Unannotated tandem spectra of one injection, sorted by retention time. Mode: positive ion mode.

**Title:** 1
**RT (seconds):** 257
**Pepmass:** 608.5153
mass       height
---------------------
309.951    67
333.931    58
403.928    60
409.995    70
474.031    67
495.117    84
532.179    66
551.195    67
552.303    60
591.265    100
$$$$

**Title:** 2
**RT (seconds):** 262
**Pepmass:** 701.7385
mass       height
---------------------
362.085    33
457.155    27
475.183    50
476.198    20
570.324    16
571.365    16
588.266    35
683.467    100
684.453    56
685.413    19
$$$$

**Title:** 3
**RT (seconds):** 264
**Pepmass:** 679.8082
mass       height
---------------------
322.087    13
435.129    26
436.112    11
548.344    44
549.152    6
549.422    7
566.267    12
661.431    100
662.475    28
663.451    7
$$$$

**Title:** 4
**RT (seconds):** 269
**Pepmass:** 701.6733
mass       height
---------------------
534.819    1
646.768    1
662.950    4
664.858    1
665.832    1
681.001    23
681.888    100
682.408    2
682.825    35
683.809    41
$$$$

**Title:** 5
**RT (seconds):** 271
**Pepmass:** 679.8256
mass       height
---------------------
313.192    54
435.162    71
515.963    53
516.267    45
543.854    47
586.836    45
659.905    76
661.122    100
661.449    75
662.333    48
$$$$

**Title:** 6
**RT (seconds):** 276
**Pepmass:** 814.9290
mass       height
---------------------
362.086    44
457.133    45
475.234    40
493.222    34
570.292    39
588.345    55
701.487    100
702.484    38
796.622    90
797.526    64
$$$$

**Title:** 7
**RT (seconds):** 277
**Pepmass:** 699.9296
mass       height
---------------------
610.022    8
632.216    9
662.756    8
672.459    8
679.865    100
680.849    21
681.800    75
682.305    8
682.812    24
683.061    9
$$$$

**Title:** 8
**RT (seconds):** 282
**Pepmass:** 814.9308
mass       height
---------------------
570.274    48
588.267    100
701.448    77
702.476    75
745.054    46
769.105    42
780.647    43
795.305    50
798.505    51
800.022    49
$$$$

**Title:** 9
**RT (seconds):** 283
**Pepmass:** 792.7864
mass       height
---------------------
435.129    25
493.985    28
565.391    25
608.210    52
620.558    27
691.991    24
717.336    32
757.070    25
774.588    95
775.557    100
$$$$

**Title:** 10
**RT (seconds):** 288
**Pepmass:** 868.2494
mass       height
---------------------
380.141    12
412.146    28
414.188    25
720.394    65
721.454    43
722.425    100
723.408    45
850.514    32
851.491    18
866.479    71
$$$$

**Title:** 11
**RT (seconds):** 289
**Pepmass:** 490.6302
mass       height
---------------------
245.116    34
344.994    26
361.122    27
435.056    41
453.112    100
455.010    69
469.964    32
471.151    91
472.081    32
473.052    58
$$$$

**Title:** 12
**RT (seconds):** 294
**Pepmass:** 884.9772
mass       height
---------------------
396.155    40
397.167    17
412.184    35
430.125    29
704.382    13
720.395    11
738.425    100
739.380    38
866.540    16
867.455    11
$$$$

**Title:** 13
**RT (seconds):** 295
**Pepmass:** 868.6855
mass       height
---------------------
398.149    3
414.152    23
415.123    7
576.353    6
721.475    3
722.419    100
723.429    40
724.432    9
850.656    3
866.489    3
$$$$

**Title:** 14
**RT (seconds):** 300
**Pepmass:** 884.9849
mass       height
---------------------
396.134    46
397.160    30
412.193    32
430.119    26
704.364    46
720.390    22
738.411    100
739.419    35
866.514    98
867.502    54
$$$$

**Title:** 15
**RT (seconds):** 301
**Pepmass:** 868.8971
mass       height
---------------------
396.238    7
398.127    24
414.144    28
670.847    11
705.427    7
722.424    70
723.456    22
724.406    9
850.503    100
851.512    66
$$$$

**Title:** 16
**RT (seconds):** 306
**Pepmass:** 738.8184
mass       height
---------------------
396.114    91
397.145    49
412.058    57
430.159    58
558.255    51
592.430    80
692.258    57
718.917    40
720.423    100
721.275    51
$$$$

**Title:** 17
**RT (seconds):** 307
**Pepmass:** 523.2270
mass       height
---------------------
330.922    19
452.936    16
467.118    13
469.076    21
487.172    21
502.992    44
503.181    33
504.054    50
505.051    100
505.926    24
$$$$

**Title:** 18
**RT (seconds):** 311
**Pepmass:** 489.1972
mass       height
---------------------
417.031    39
417.984    31
435.035    91
435.975    36
451.062    29
453.025    92
469.048    100
470.113    34
471.064    94
472.183    26
$$$$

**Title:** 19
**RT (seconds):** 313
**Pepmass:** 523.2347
mass       height
---------------------
199.053    30
447.000    28
469.150    52
484.925    32
486.189    24
487.046    100
503.165    43
504.188    44
504.903    29
505.124    68
$$$$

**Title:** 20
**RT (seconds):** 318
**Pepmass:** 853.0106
mass       height
---------------------
380.182    2
382.305    2
398.154    18
398.254    3
399.144    6
560.293    3
706.421    100
707.448    38
708.397    11
748.365    1
$$$$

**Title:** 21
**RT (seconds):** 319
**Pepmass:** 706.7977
mass       height
---------------------
366.111    3
380.119    9
381.143    2
398.138    67
399.130    27
400.038    4
560.296    100
561.266    39
562.335    6
668.209    2
$$$$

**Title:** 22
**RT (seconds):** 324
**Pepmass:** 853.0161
mass       height
---------------------
380.181    2
398.177    22
399.189    4
560.272    3
706.455    100
707.418    41
708.405    10
755.492    1
$$$$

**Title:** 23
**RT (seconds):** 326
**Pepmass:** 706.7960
mass       height
---------------------
366.055    3
380.196    8
398.186    53
399.113    10
535.088    3
560.329    100
561.258    41
562.313    6
674.300    3
689.303    2
$$$$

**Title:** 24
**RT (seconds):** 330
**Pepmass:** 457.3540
mass       height
---------------------
265.094    21
292.972    30
333.026    22
351.020    39
419.032    23
421.045    48
422.069    31
437.040    59
438.022    28
439.057    100
$$$$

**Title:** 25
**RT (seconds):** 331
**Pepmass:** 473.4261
mass       height
---------------------
265.056    26
279.001    24
369.044    21
419.071    37
435.069    29
437.040    85
453.069    76
454.046    44
455.111    100
456.084    33
$$$$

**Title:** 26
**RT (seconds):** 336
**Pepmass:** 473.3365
mass       height
---------------------
263.031    27
265.045    37
293.013    24
401.049    26
419.036    58
435.039    23
437.028    81
453.111    63
455.082    100
456.095    25
$$$$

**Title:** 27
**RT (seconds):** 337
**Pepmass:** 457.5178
mass       height
---------------------
265.042    19
311.086    21
381.090    23
402.998    30
419.066    26
421.098    46
422.077    19
437.085    43
439.034    100
440.146    42
$$$$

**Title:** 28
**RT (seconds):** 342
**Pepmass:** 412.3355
mass       height
---------------------
137.084    16
173.004    27
267.221    21
364.898    22
380.936    37
392.065    100
393.030    42
393.973    36
395.139    47
397.081    29
$$$$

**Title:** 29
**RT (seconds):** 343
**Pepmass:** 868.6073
mass       height
---------------------
720.449    14
722.356    13
723.366    5
822.423    9
836.475    62
837.517    44
850.487    100
851.529    53
852.515    14
866.485    7
$$$$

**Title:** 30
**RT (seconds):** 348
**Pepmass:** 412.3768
mass       height
---------------------
121.080    33
279.053    38
360.023    29
366.113    32
367.053    33
392.179    46
392.960    38
393.983    62
395.114    100
408.210    52
$$$$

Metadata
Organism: Fungi
MS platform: amaZon X
Preparation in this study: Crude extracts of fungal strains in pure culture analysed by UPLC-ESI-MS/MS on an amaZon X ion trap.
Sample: setting: root endosphere isolate; material: crude extract of pure fungal culture; method: UPLC-ESI-MS/MS, amaZon X
Project: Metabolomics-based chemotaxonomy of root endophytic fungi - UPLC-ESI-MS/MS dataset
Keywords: Endophytes, Fungi
